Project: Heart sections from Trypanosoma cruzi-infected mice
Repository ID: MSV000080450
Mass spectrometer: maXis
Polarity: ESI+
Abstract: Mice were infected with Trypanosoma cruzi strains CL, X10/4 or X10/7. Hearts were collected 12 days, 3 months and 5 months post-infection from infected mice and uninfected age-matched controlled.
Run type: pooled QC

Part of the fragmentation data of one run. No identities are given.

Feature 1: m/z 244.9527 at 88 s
strong (>30%): 118.943 188.927
medium (5-30%): 85.030 90.949 97.970 114.084 118.062 121.028 125.964 128.058 132.960 137.097 143.980 148.989 150.969 168.984 170.914 171.055 172.956 180.908 182.925 189.926 199.016 202.954 206.939 212.067 214.116 244.955

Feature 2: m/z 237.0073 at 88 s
strong (>30%): 134.977 164.984 188.926 189.929
medium (5-30%): 74.952 88.968 89.943 90.948 93.958 100.972 102.949 104.966 106.979 107.950 115.963 118.967 121.067 125.965 132.907 133.990 134.902 144.959 147.991 150.966 169.938 180.909 186.935 218.969

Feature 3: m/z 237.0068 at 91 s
strong (>30%): 90.950 108.959 134.977 164.989 186.936 188.923 188.984
medium (5-30%): 74.977 75.005 80.050 81.040 100.943 100.969 116.963 118.944 121.967 133.007 144.962 146.977 148.031 148.954 196.929 200.866 204.945 205.909 208.943 217.990 220.993

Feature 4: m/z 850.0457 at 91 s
strong (>30%): 807.999
medium (5-30%): 95.011 175.990 227.934 234.956 245.937 246.919 258.967 299.927 319.933 359.948 523.960 543.961 563.968 592.022 675.980 809.004
weak (<5%): 150.054 161.041 182.971 244.923 268.942 317.938 411.938 477.309 526.786 576.797 655.984

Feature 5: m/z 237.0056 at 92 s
strong (>30%): 90.948 116.963 134.977 164.986
medium (5-30%): 88.970 96.940 108.974 118.945 124.993 125.121 129.974 132.961 135.952 135.976 137.088 143.962 148.958 162.905 162.973 168.913 180.871 189.929 191.004 194.908 196.109 201.997 203.934 206.943

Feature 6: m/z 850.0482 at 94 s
strong (>30%): 808.002
medium (5-30%): 175.986 245.936 246.927 247.932 248.920 266.929 319.937 357.947 359.949 431.946 471.957 543.944 563.965 675.978 809.000
weak (<5%): 171.007 210.921 297.935 299.927 411.299 515.264 518.361 562.967 579.319 655.983 676.971 695.993

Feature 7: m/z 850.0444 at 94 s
strong (>30%): 807.999
medium (5-30%): 175.989 182.970 212.913 234.967 245.940 246.919 247.932 254.967 266.929 299.937 319.939 339.947 359.945 433.342 451.952 471.960 543.970 594.393 601.801 655.992 675.983 693.997 809.016 850.053
weak (<5%): 114.041 137.015 496.126

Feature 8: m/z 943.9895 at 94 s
strong (>30%): 943.995
medium (5-30%): 79.056 126.052 130.068 137.096 145.094 150.921 177.908 189.022 253.015 331.975 396.983 520.849 551.221 554.668 556.662 560.212 568.447 572.216 576.155 613.763 641.663 653.891 663.715 680.266 739.629 893.438 940.212

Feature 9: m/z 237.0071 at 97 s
strong (>30%): 90.950 108.960 116.966 134.907 136.933 160.995 164.986 188.925
medium (5-30%): 75.953 88.968 91.051 96.047 100.976 105.065 117.960 118.978 130.955 131.053 131.974 132.957 134.975 144.963 146.054 150.971 151.979 185.932 185.996 186.937

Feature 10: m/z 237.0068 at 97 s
strong (>30%): 90.948 100.946 164.987
medium (5-30%): 92.949 94.941 97.066 103.954 105.961 108.956 116.966 123.985 124.063 125.961 127.953 131.973 132.902 134.975 150.994 154.989 162.973 166.966 168.917 172.912 178.915 188.930 196.983 202.936 225.010

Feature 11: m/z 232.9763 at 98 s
strong (>30%): 85.028 90.949 100.969 116.963 118.943 118.981 134.974 136.955 144.959 162.970 164.985
medium (5-30%): 88.036 102.950 104.967 108.958 113.964 114.967 120.962 122.979 131.977 136.992 137.142 146.982 150.939 175.970 178.979 203.936 206.935

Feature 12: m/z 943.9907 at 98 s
strong (>30%): 943.984
medium (5-30%): 163.030 246.930 281.933 347.052 348.097 506.875 512.853 533.834 563.720 598.546 608.674 608.868 610.657 611.258 633.839 635.281 648.175 663.839 669.568 676.411 686.793 696.281 719.337 782.232 784.142 798.745 828.094

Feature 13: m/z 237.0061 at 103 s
strong (>30%): 90.948 116.963 134.975 164.985 188.927
medium (5-30%): 81.073 86.007 88.970 108.957 116.986 117.074 117.955 123.981 126.958 132.905 132.957 133.964 143.950 152.988 153.986 163.992 168.913 172.995 176.992 181.990 183.911 188.979 190.991

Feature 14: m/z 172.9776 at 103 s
strong (>30%): 84.961 85.945 90.947 103.958
medium (5-30%): 79.057 81.035 81.961 82.066 96.957 97.969 100.940 102.973 108.916 113.963 115.956 118.945 123.952 126.925 128.952 130.002 130.943 131.936 131.955 131.979 138.991 154.958 157.129 164.020

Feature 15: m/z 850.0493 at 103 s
strong (>30%): 808.000
medium (5-30%): 95.008 175.987 212.913 243.942 245.946 248.917 253.991 254.971 262.175 266.934 299.929 317.938 319.933 368.983 471.967 563.974 583.990 675.984 808.999 850.048
weak (<5%): 172.010 182.972 303.983 388.988 619.151 635.976 762.035

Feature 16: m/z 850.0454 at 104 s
strong (>30%): 808.001
medium (5-30%): 92.032 183.959 243.940 245.935 247.935 248.923 254.975 317.937 319.935 563.961 675.982 809.002
weak (<5%): 121.047 136.076 165.948 200.016 244.927 269.005 315.936 357.950 368.981 378.949 411.938 451.950 543.956 611.586 655.988

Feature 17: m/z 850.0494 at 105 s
strong (>30%): 808.002 809.004
medium (5-30%): 95.008 96.025 175.990 182.970 183.953 185.954 221.918 229.243 234.961 245.940 247.929 248.910 254.974 256.966 263.022 266.933 289.951 359.957 391.935 421.859 421.987 486.412 656.003 675.984 850.046
weak (<5%): 171.993

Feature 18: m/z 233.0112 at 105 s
strong (>30%): 85.029 90.948 100.943 100.969 113.963 116.967 118.945 134.975 136.954 144.962 162.971 164.985
medium (5-30%): 74.954 81.035 87.044 88.952 88.967 102.967 106.981 118.983 130.064 152.909 154.962 156.993 186.932 190.964 191.975 208.971

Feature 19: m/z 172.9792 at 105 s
strong (>30%): 84.961
medium (5-30%): 76.980 85.948 86.009 90.905 90.946 95.058 97.950 100.996 102.036 102.970 105.005 113.938 113.962 119.960 121.022 122.023 126.971 128.055 128.947 131.948 132.005 132.067 132.960 136.895 148.977 150.014 162.974

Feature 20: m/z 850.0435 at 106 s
strong (>30%): 807.995
medium (5-30%): 175.988 245.940 247.938 256.967 264.935 299.925 300.840 319.940 451.954 513.969 523.951 543.955 563.964 675.982 695.979 808.995 850.035
weak (<5%): 95.011 174.011 268.921 327.981 440.010 471.963 583.966 635.974 668.098 737.056

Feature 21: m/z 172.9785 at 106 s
strong (>30%): 84.960
medium (5-30%): 89.941 90.904 100.027 100.943 102.974 103.955 108.958 110.951 111.986 113.942 113.963 119.086 121.963 126.926 126.974 127.061 132.902 136.933 140.949 141.954 144.959 149.961 150.013 150.966 151.011 154.937 165.050

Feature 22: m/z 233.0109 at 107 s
strong (>30%): 90.950 113.966 131.976 136.954 144.959
medium (5-30%): 85.030 88.970 93.072 100.939 100.969 102.949 108.960 114.968 116.964 118.943 118.980 132.958 134.977 136.992 150.972 154.969 162.972 164.985 174.092 180.982 188.985 190.964 192.984

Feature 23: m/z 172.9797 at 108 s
strong (>30%): 84.959 128.953 131.950
medium (5-30%): 79.054 80.977 81.034 81.071 86.008 88.967 90.902 97.030 103.948 104.030 113.939 118.072 118.944 121.967 122.022 128.996 132.955 133.927 133.956 136.955 136.981 144.961 150.019 151.996 167.014

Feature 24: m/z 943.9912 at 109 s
strong (>30%): 943.988
medium (5-30%): 211.921 226.997 286.904 290.115 321.923 337.029 367.019 387.009 470.751 488.056 516.512 523.828 555.826 571.663 584.740 589.770 598.825 608.654 648.079 656.746 684.742 755.827 757.255 757.764 758.618 807.332 813.664

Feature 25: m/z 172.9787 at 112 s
strong (>30%): 84.961 103.957
medium (5-30%): 78.996 84.938 85.945 86.010 88.017 90.949 94.065 102.972 104.008 107.946 108.915 109.099 113.059 113.939 117.022 117.969 118.920 119.950 123.970 125.953 125.965 136.898 136.931 143.075 149.963 155.942

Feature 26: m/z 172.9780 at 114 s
strong (>30%): 84.962 86.007
medium (5-30%): 81.036 81.963 85.946 90.906 90.951 100.990 101.938 102.973 103.956 104.008 115.013 117.071 120.981 122.022 122.042 125.019 125.960 126.972 127.000 131.953 136.899 136.953 138.092 149.961 159.971 167.973

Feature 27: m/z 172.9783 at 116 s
strong (>30%): 84.961
medium (5-30%): 74.976 81.070 85.946 86.009 86.979 90.907 90.951 97.969 101.944 102.970 103.955 108.918 108.960 115.981 120.980 122.020 129.963 131.973 133.013 136.956 140.957 144.938 150.974 153.997 154.961 164.983 167.970

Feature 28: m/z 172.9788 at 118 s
strong (>30%): 84.961 102.968
medium (5-30%): 83.047 85.951 86.005 87.014 90.907 100.991 104.054 105.943 107.017 107.053 108.964 114.940 116.943 116.958 119.953 120.982 125.960 131.972 132.004 136.955 143.080 144.986 149.956 167.041 167.974 168.978

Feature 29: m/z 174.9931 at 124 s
strong (>30%): 130.066 158.060
medium (5-30%): 78.996 84.960 86.006 88.024 88.953 90.949 91.958 95.051 95.085 99.003 109.028 110.106 116.990 118.062 120.981 121.034 128.955 132.952 138.962 143.070 148.038 148.980 148.999 151.942 169.951 172.955

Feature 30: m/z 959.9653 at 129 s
strong (>30%): 957.992
medium (5-30%): 229.047 245.943 269.966 284.966 341.943 343.958 353.919 357.915 371.930 500.230 515.448 520.697 564.147 568.429 602.025 639.985 648.720 671.970 676.417 702.809 750.295 757.207 776.724 825.971 950.972 958.050 959.964

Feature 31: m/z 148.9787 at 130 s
strong (>30%): 84.960
medium (5-30%): 78.999 84.046 88.049 89.942 98.997 102.973 107.946 108.918 120.964 127.000 130.066 133.012 146.979 148.982
weak (<5%): 144.953

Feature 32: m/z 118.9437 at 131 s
strong (>30%): 75.098 85.945 90.949 95.026 100.114 108.960 116.972 118.943
medium (5-30%): 100.945 115.966

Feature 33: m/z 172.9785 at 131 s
strong (>30%): 84.961 90.903 102.972 117.937 120.962 131.957 140.953
medium (5-30%): 81.034 85.944 86.007 97.007 99.003 100.964 102.951 103.959 112.943 112.967 119.959 122.019 126.976 132.958 134.988 142.970 143.976 144.957 146.961 152.847 162.004

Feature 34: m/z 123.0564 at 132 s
strong (>30%): 80.050 123.056
medium (5-30%): 78.034 81.054 96.047
weak (<5%): 105.046

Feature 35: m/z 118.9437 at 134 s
strong (>30%): 84.956 90.948 91.051 93.071 100.115 104.000 116.966

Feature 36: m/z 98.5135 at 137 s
strong (>30%): 80.976 87.005 90.949 96.011
medium (5-30%): 74.953 84.947 86.006 88.004 88.953 91.091 91.946

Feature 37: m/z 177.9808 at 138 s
strong (>30%): 91.056 119.051
medium (5-30%): 81.079 84.963 88.939 90.901 90.946 90.967 93.035 95.016 98.098 100.944 108.959 109.958 115.054 119.002 131.002 131.070 132.078 132.962 133.006 133.103 136.988 146.062 148.989 151.010 159.066 159.973

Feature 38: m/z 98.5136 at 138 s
strong (>30%): 87.006 90.949 96.010
medium (5-30%): 78.000 80.975 85.007 86.005 95.013
weak (<5%): 83.996

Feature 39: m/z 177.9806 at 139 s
strong (>30%): 91.055
medium (5-30%): 77.009 90.949 92.056 103.118 113.965 119.051 131.070 131.974 149.015
weak (<5%): 83.054 95.052 97.067 97.943 104.012 107.046 116.962 117.011 133.063 133.960 133.975 136.918 150.020 151.966 159.064 160.070 164.927 167.018

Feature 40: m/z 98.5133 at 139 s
strong (>30%): 87.005 90.948 96.011
medium (5-30%): 78.001 85.007 86.056 89.938 94.091 95.013 97.012
weak (<5%): 81.947 86.007 91.947 96.117

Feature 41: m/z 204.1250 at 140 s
strong (>30%): 85.030 146.063
medium (5-30%): 84.081 86.036 86.096 87.004 97.014 104.054 105.076 115.056 118.066 121.098 126.950 127.036 132.058 132.076 132.961 135.983 139.125 143.075 144.078 144.995 145.055 148.987 149.990 158.057 171.050 189.967

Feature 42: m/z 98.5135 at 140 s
strong (>30%): 87.006 90.949 96.010
medium (5-30%): 78.000 85.001 86.007 95.014
weak (<5%): 74.955 82.065 91.950 93.934 97.012

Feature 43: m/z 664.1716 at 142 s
strong (>30%): 142.087 177.035 184.098 231.045 293.099 437.154 566.196 664.171
medium (5-30%): 84.045 84.082 85.066 86.097 101.018 113.035 113.060 124.077 130.033 130.051 131.047 157.045 181.063 185.039 213.126 259.112 261.132 438.158 567.200 568.196

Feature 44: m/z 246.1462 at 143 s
strong (>30%): 85.030 90.055 100.076 132.077 214.122 246.147
medium (5-30%): 74.954 79.055 82.066 84.081 87.081 90.948 91.055 101.062 110.071 114.093 115.075 121.064 124.092 127.032 129.105 130.063 183.094 184.075 186.058 187.096 199.099 215.125

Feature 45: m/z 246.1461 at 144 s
strong (>30%): 84.080 85.029 132.079 214.119 246.148
medium (5-30%): 86.097 87.055 87.083 90.056 90.949 91.056 100.076 101.062 105.049 115.078 130.067 132.044 145.069 146.065 150.062 156.084 158.061 184.070 184.993 186.058 188.925 214.952 228.133

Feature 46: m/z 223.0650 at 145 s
strong (>30%): 79.055 87.045 105.000 119.017
medium (5-30%): 77.009 81.031 84.082 86.989 90.947 91.021 95.051 97.968 105.070 109.064 111.074 113.061 113.965 114.055 117.040 117.075 120.080 131.059 131.976 137.061 142.976 153.005 159.973 174.089

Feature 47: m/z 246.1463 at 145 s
strong (>30%): 85.029
medium (5-30%): 81.069 84.082 86.032 86.098 87.083 90.057 90.949 93.073 95.052 107.050 114.094 120.082 124.088 125.001 130.064 132.079 145.071 167.077 168.112 186.057 214.119
weak (<5%): 81.035 102.056 110.075 118.067 142.032 158.066

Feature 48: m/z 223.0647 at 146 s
strong (>30%): 77.006 87.045 97.970 105.002 113.966 119.017
medium (5-30%): 79.054 84.082 86.991 91.054 94.070 95.052 111.043 111.969 119.075 120.019 122.049 122.980 131.973 135.080 136.091 141.960 148.077 151.000 159.976 160.081 166.046 191.032

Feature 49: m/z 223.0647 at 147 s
strong (>30%): 77.006 87.045 105.003 113.965 119.017 131.975
medium (5-30%): 79.056 81.036 81.071 90.948 91.055 95.050 97.969 100.022 107.050 110.072 119.086 121.070 127.039 133.998 134.096 135.045 136.958 137.060 140.082 159.972 168.081 204.083

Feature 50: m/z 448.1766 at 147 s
strong (>30%): 76.022 84.045 84.082 86.097 110.074 120.083 123.082 125.001 129.103 184.076
medium (5-30%): 81.035 81.070 83.049 83.061 91.056 95.087 102.056 103.054 104.108 111.047 111.081 115.024 127.035 130.054 143.018 173.063 308.090 448.180

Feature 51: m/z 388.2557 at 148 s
strong (>30%): 84.045 84.082 89.061 120.081 127.035 133.087 184.074 267.119 371.229
medium (5-30%): 79.056 81.072 82.067 85.031 86.097 95.089 125.003 125.017 126.026 130.065 133.068 136.076 177.117 207.100 223.127 265.135 283.148 344.208 388.250
